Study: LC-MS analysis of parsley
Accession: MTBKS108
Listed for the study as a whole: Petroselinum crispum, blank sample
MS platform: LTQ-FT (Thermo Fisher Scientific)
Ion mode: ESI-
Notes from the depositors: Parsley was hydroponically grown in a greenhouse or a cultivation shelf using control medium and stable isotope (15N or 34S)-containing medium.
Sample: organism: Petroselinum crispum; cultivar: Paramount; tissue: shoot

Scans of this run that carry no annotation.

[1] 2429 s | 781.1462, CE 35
|mz|abundance|
|---|---|
|489.2396|10|
|531.2407|6|
|693.1214|100|
|736.6627|11|

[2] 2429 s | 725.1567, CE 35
|mz|abundance|
|---|---|
|463.1067|10|
|477.1711|11|
|478.1066|11|
|519.7079|26|
|549.2481|15|
|562.1738|6|
|567.1390|6|
|603.1170|10|
|610.0140|8|
|623.2012|28|
|624.4737|8|
|627.5894|7|
|631.2728|8|
|664.5237|21|
|675.4057|13|
|680.8072|25|
|682.1863|100|
|693.2957|12|
|694.1554|9|
|694.9252|9|
|707.2609|61|
|708.3960|43|

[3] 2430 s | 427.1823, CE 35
|mz|abundance|
|---|---|
|243.1837|7|
|323.3167|5|
|337.4051|4|
|365.6603|6|
|367.1730|5|
|381.3124|100|
|382.7636|23|

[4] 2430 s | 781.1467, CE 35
|mz|abundance|
|---|---|
|489.2202|9|
|531.2300|5|
|693.1525|100|
|736.8591|8|

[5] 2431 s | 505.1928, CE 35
|mz|abundance|
|---|---|
|235.1246|4|
|373.3162|4|
|399.3658|15|
|400.1514|35|
|401.1685|20|
|418.2162|6|
|445.1471|10|
|474.1367|13|
|475.2789|8|
|486.1384|100|
|487.2584|69|

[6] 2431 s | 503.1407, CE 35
|mz|abundance|
|---|---|
|399.2037|48|
|417.2558|8|
|473.2854|13|
|485.1643|100|

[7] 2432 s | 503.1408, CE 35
|mz|abundance|
|---|---|
|399.1745|51|
|417.2361|9|
|473.2687|14|
|485.1072|100|

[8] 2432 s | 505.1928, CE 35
|mz|abundance|
|---|---|
|399.1784|14|
|400.1925|43|
|401.2222|19|
|418.2439|8|
|419.2895|6|
|445.2823|8|
|474.1887|15|
|475.1844|7|
|485.5040|6|
|486.1914|100|
|487.1963|60|

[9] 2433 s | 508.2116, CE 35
|mz|abundance|
|---|---|
|175.1323|6|
|275.0751|5|
|287.8647|4|
|327.3578|8|
|335.1854|8|
|345.1662|13|
|346.2184|57|
|421.1449|5|
|446.3797|5|
|447.3237|11|
|448.1879|14|
|460.7922|5|
|462.2111|100|
|472.3882|11|
|476.7509|6|
|489.4654|14|
|490.3632|86|

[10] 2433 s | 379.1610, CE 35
|mz|abundance|
|---|---|
|155.1387|6|
|199.1839|8|
|213.1338|7|
|217.1873|100|
|259.1690|20|
|361.2004|12|

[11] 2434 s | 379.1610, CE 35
|mz|abundance|
|---|---|
|155.1827|7|
|199.1313|9|
|213.1799|7|
|217.2000|100|
|259.1102|22|
|361.1487|10|

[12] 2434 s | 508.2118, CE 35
|mz|abundance|
|---|---|
|174.9483|8|
|303.1346|5|
|333.0995|7|
|338.2370|8|
|345.0641|16|
|346.1670|54|
|388.1305|7|
|448.3860|5|
|461.6513|9|
|462.2668|100|
|464.2799|12|
|472.2161|6|
|490.1947|86|

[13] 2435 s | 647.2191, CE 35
|mz|abundance|
|---|---|
|603.2466|100|

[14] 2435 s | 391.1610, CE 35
|mz|abundance|
|---|---|
|161.1789|6|
|229.1094|12|
|231.1771|8|
|237.1257|4|
|270.9930|6|
|287.2697|6|
|311.1964|8|
|319.1985|7|
|333.2358|100|
|347.2990|14|
|361.2800|15|
|373.2809|62|

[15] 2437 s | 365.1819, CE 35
|mz|abundance|
|---|---|
|157.0942|8|
|203.0745|57|
|301.2591|4|
|319.2011|5|
|347.1901|100|

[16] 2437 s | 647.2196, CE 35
|mz|abundance|
|---|---|
|397.1512|5|
|603.2246|100|

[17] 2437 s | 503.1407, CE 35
|mz|abundance|
|---|---|
|399.1544|22|
|400.1436|48|
|418.2337|7|
|473.1701|4|
|474.2886|15|
|485.3517|32|
|486.1798|100|

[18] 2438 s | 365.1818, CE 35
|mz|abundance|
|---|---|
|157.1935|7|
|203.1222|63|
|301.3128|5|
|319.2493|5|
|347.2361|100|

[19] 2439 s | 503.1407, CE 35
|mz|abundance|
|---|---|
|399.1347|21|
|400.2214|41|
|417.2701|4|
|418.2212|7|
|473.2610|4|
|474.2745|15|
|485.1567|21|
|486.1756|100|

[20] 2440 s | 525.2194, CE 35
|mz|abundance|
|---|---|
|156.9536|11|
|174.9617|21|
|198.9699|25|
|307.2283|76|
|325.2147|13|
|363.1443|12|
|403.4100|21|
|407.3157|16|
|413.2458|14|
|419.3218|9|
|421.2086|100|
|439.2358|17|
|445.1725|9|
|465.2076|82|
|478.2974|28|
|479.3697|22|
|480.4461|11|
|483.3046|18|
|489.3724|17|
|495.2471|43|
|506.3359|29|
|507.3044|85|

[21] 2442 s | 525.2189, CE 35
|mz|abundance|
|---|---|
|157.0015|10|
|161.0444|7|
|174.9810|21|
|199.0843|12|
|289.2665|7|
|307.2095|64|
|403.3381|24|
|407.2708|19|
|413.0485|21|
|421.2825|93|
|439.2862|21|
|463.2543|6|
|464.2136|7|
|465.2911|53|
|478.1769|14|
|479.2173|11|
|481.3976|8|
|483.3085|10|
|489.1895|20|
|495.1108|20|
|506.4312|18|
|507.2720|100|

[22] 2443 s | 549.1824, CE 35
|mz|abundance|
|---|---|
|331.1885|5|
|341.0698|100|
|345.1061|7|
|387.1901|27|
|417.3096|14|
|427.3779|4|
|430.2478|20|
|430.9653|5|
|445.2375|23|
|462.9442|4|
|489.2234|25|
|501.8264|8|
|502.8249|28|
|507.2153|14|
|517.3210|13|
|518.3273|7|
|530.2062|43|
|531.2424|38|
|532.4117|5|

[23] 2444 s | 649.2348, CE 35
|mz|abundance|
|---|---|
|605.2374|100|

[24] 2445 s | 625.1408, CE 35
|mz|abundance|
|---|---|
|271.1191|6|
|300.0504|35|
|301.0659|100|
|343.1697|16|
|463.2188|6|
|607.2302|8|

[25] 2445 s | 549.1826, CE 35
|mz|abundance|
|---|---|
|331.3417|6|
|341.1336|100|
|387.2530|14|
|417.3378|12|
|429.2298|6|
|430.2465|5|
|431.3895|5|
|445.2710|8|
|489.3539|15|
|501.5137|5|
|502.6823|33|
|504.1058|6|
|505.2564|6|
|507.3732|9|
|517.2826|7|
|530.2993|15|
|531.2707|19|

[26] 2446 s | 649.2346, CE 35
|mz|abundance|
|---|---|
|605.2509|100|

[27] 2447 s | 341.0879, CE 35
|mz|abundance|
|---|---|
|136.9900|40|
|164.0600|10|
|179.0194|100|

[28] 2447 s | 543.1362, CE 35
|mz|abundance|
|---|---|
|499.1769|100|
|525.0995|9|

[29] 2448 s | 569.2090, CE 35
|mz|abundance|
|---|---|
|524.7214|7|
|525.3215|100|
|551.3062|7|

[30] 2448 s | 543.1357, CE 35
|mz|abundance|
|---|---|
|499.1492|100|

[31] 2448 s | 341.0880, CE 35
|mz|abundance|
|---|---|
|137.0648|33|
|164.1084|9|
|179.0235|100|

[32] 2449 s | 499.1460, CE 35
|mz|abundance|
|---|---|
|163.0582|50|
|367.1745|5|
|413.2211|9|
|439.2737|8|
|457.2922|100|
|463.3173|5|

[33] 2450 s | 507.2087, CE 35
|mz|abundance|
|---|---|
|303.1550|14|
|345.2126|6|
|461.2190|100|
|489.2794|13|

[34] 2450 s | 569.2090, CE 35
|mz|abundance|
|---|---|
|525.2103|100|
|550.4451|5|
|551.3517|8|

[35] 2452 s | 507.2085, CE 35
|mz|abundance|
|---|---|
|303.1975|20|
|327.2170|5|
|345.2125|11|
|447.1736|5|
|461.1840|100|
|489.2784|19|

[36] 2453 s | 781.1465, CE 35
|mz|abundance|
|---|---|
|448.3254|4|
|489.3018|11|
|490.1992|12|
|531.0627|9|
|532.0643|20|
|606.4781|6|
|610.2661|4|
|620.2510|10|
|631.9340|5|
|634.2670|6|
|693.4551|8|
|694.2747|100|
|719.9860|4|
|722.4767|5|
|738.1386|12|
|764.5629|12|

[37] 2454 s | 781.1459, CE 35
|mz|abundance|
|---|---|
|448.2378|4|
|489.0361|5|
|490.1359|6|
|532.1689|5|
|620.2452|9|
|692.3292|6|
|693.4786|8|
|694.2292|100|

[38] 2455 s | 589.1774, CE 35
|mz|abundance|
|---|---|
|373.1585|4|
|399.2635|5|
|417.1638|100|
|445.1347|23|
|487.1299|10|
|571.1949|17|

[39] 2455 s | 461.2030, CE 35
|mz|abundance|
|---|---|
|143.1004|5|
|148.9517|9|
|161.0895|4|
|167.0317|30|
|191.0704|45|
|209.1312|11|
|221.1551|13|
|233.0850|10|
|235.1018|8|
|239.0957|7|
|251.0482|5|
|269.0400|7|
|281.1176|21|
|293.0981|23|
|299.0550|24|
|329.1345|32|
|341.1817|100|
|367.2430|36|
|415.1842|45|
|417.3145|5|
|419.1355|6|
|443.2820|10|

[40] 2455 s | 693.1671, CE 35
|mz|abundance|
|---|---|
|285.0543|54|
|327.0858|11|
|488.3199|15|
|489.1688|100|
|531.1838|9|

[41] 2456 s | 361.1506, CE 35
|mz|abundance|
|---|---|
|155.1368|28|
|199.0458|100|

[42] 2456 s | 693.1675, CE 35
|mz|abundance|
|---|---|
|285.1360|53|
|327.0881|9|
|488.3436|16|
|489.1424|100|
|531.1280|8|

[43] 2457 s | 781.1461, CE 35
|mz|abundance|
|---|---|
|489.1957|7|
|491.1322|7|
|531.8535|6|
|533.2594|10|
|693.0925|11|
|694.3394|18|
|695.1779|100|
|738.7595|7|

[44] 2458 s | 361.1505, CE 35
|mz|abundance|
|---|---|
|155.1005|30|
|199.0922|100|

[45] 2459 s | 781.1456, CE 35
|mz|abundance|
|---|---|
|489.3026|5|
|490.3213|6|
|491.2300|7|
|533.2856|8|
|693.1238|15|
|694.2109|11|
|695.1359|100|
|738.9803|7|
|765.2894|4|

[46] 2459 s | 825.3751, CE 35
|mz|abundance|
|---|---|
|360.9727|16|
|500.3287|9|
|533.2380|7|
|565.1256|5|
|597.3756|19|
|616.2913|11|
|634.3232|7|
|645.2681|11|
|649.3015|8|
|663.4114|6|
|681.3125|6|
|689.1153|7|
|691.3558|6|
|695.0474|6|
|718.9980|7|
|735.3804|10|
|738.9775|16|
|765.1282|9|
|779.0670|5|
|781.2415|100|
|806.4639|8|
|807.4051|28|

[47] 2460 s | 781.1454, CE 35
|mz|abundance|
|---|---|
|489.3102|18|
|531.1752|12|
|693.1566|100|
|736.8460|7|

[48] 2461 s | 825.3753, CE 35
|mz|abundance|
|---|---|
|365.1264|7|
|463.2734|8|
|482.3411|7|
|506.1044|7|
|597.4954|25|
|616.2082|33|
|627.1596|9|
|633.4610|11|
|634.2300|18|
|649.2584|15|
|667.7205|8|
|681.1210|7|
|696.0973|6|
|701.8588|10|
|735.2178|12|
|739.4666|8|
|745.1041|10|
|765.2947|12|
|781.3030|100|
|789.1420|5|
|806.9646|26|
|810.3269|7|

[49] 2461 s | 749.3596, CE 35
|mz|abundance|
|---|---|
|335.1494|32|
|417.3338|32|
|431.1174|21|
|441.1423|21|
|518.3533|12|
|524.9198|14|
|535.0968|14|
|569.1459|13|
|573.3372|30|
|575.3239|39|
|578.0682|15|
|587.2550|45|
|625.3792|27|
|659.3527|12|
|662.2363|14|
|671.4251|15|
|689.2429|24|
|701.1391|25|
|703.0151|17|
|705.2181|87|
|713.0257|36|
|731.2453|100|

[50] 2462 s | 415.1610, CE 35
|mz|abundance|
|---|---|
|159.1003|8|
|161.0352|34|
|232.8668|13|
|253.0237|7|
|270.9854|17|
|283.1368|100|
|296.9807|7|
|313.2376|10|
|339.3424|11|
|371.1137|10|
|397.3258|7|

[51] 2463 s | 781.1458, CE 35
|mz|abundance|
|---|---|
|489.1663|18|
|531.1646|12|
|693.2018|100|
|736.7546|8|

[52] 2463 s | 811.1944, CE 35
|mz|abundance|
|---|---|
|477.1337|4|
|563.2164|18|
|605.2218|100|
|723.0925|4|
|766.5353|7|
|767.1873|20|

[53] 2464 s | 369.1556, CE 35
|mz|abundance|
|---|---|
|132.9853|10|
|159.1189|15|
|160.9832|38|
|230.0723|19|
|237.0875|14|
|281.1409|25|
|282.1735|71|
|287.3323|100|
|291.0420|59|
|325.4038|18|
|341.2090|44|
|350.1501|12|
|351.2677|75|
|353.3824|98|
|354.0692|35|

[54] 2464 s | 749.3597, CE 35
|mz|abundance|
|---|---|
|254.1785|8|
|385.3200|9|
|387.2115|8|
|431.1085|8|
|467.4427|15|
|485.2266|11|
|491.2068|9|
|537.1349|9|
|557.1334|18|
|573.4678|14|
|575.2195|26|
|587.2618|20|
|611.3776|15|
|626.1952|16|
|645.4689|14|
|660.7775|9|
|663.3354|10|
|679.2156|12|
|689.4145|15|
|701.2372|16|
|705.3120|37|
|731.2773|100|

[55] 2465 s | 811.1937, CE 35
|mz|abundance|
|---|---|
|563.2372|19|
|605.1837|100|
|766.9293|21|

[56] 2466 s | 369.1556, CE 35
|mz|abundance|
|---|---|
|163.9371|10|
|291.1641|4|
|296.7656|6|
|311.1201|6|
|326.2660|4|
|327.3508|4|
|336.7799|8|
|351.2454|100|

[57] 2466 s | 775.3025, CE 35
|mz|abundance|
|---|---|
|399.1281|10|
|412.9614|18|
|431.5017|10|
|477.2370|8|
|481.5089|23|
|509.3127|8|
|563.0705|9|
|571.4869|10|
|595.2988|17|
|598.5953|11|
|610.7468|27|
|611.3493|100|
|612.6445|12|
|613.3587|55|
|637.2720|12|
|639.3608|8|
|685.4063|18|
|713.4601|15|
|714.1744|8|
|714.7979|8|
|731.1808|54|
|757.1780|59|

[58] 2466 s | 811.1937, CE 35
|mz|abundance|
|---|---|
|520.1022|5|
|563.0515|7|
|564.2204|14|
|585.6814|4|
|605.0707|22|
|606.2297|100|
|635.3984|8|
|636.5042|7|
|650.2222|5|
|689.0684|4|
|691.1024|6|
|767.8166|41|
|768.4980|16|
|793.4799|7|
|794.3719|7|

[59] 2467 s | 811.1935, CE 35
|mz|abundance|
|---|---|
|564.2140|20|
|605.1503|35|
|606.0759|100|
|631.2378|6|
|632.5283|14|
|635.1702|4|
|639.4528|6|
|650.0883|7|
|750.3508|5|
|768.1507|33|
|776.0013|7|
|793.6356|12|
|794.4869|21|

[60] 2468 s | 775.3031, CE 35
|mz|abundance|
|---|---|
|373.2181|18|
|431.3342|16|
|463.2064|15|
|473.3171|21|
|481.1321|19|
|520.5516|27|
|555.1072|19|
|562.6107|16|
|569.4638|18|
|595.2446|25|
|599.3323|40|
|608.3759|16|
|611.1959|85|
|613.2307|76|
|643.3287|24|
|685.2856|21|
|712.9021|20|
|713.6421|20|
|727.3334|34|
|731.2661|90|
|756.4203|16|
|757.4102|100|

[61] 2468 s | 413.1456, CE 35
|mz|abundance|
|---|---|
|243.1039|68|
|254.2234|28|
|278.0466|38|
|312.1474|31|
|323.1768|17|
|331.2570|42|
|339.1808|21|
|352.1741|34|
|368.3466|94|
|369.1974|100|
|383.1490|70|
|384.2107|74|
|395.4150|49|

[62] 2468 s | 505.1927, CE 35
|mz|abundance|
|---|---|
|157.0076|17|
|160.9768|17|
|173.1503|9|
|175.0163|16|
|178.9526|5|
|193.1035|6|
|235.0874|34|
|329.2003|16|
|335.0066|7|
|337.1753|10|
|342.9431|14|
|383.2703|5|
|384.1231|10|
|387.2829|17|
|401.3909|10|
|425.1591|5|
|443.1216|7|
|445.1994|52|
|459.2333|59|
|461.2523|13|
|486.1563|20|
|487.3105|100|

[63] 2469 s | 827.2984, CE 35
|mz|abundance|
|---|---|
|369.1611|20|
|616.3153|14|
|617.3638|27|
|618.3289|15|
|635.1008|16|
|649.9402|26|
|651.2335|100|
|665.4216|38|
|666.2582|13|
|678.2446|16|
|705.7313|14|
|719.4656|13|
|736.5915|14|
|751.3354|14|
|765.2385|46|
|767.6066|20|
|778.9215|24|
|782.5707|31|
|783.2729|87|
|791.1517|20|
|808.4491|45|
|809.4024|90|
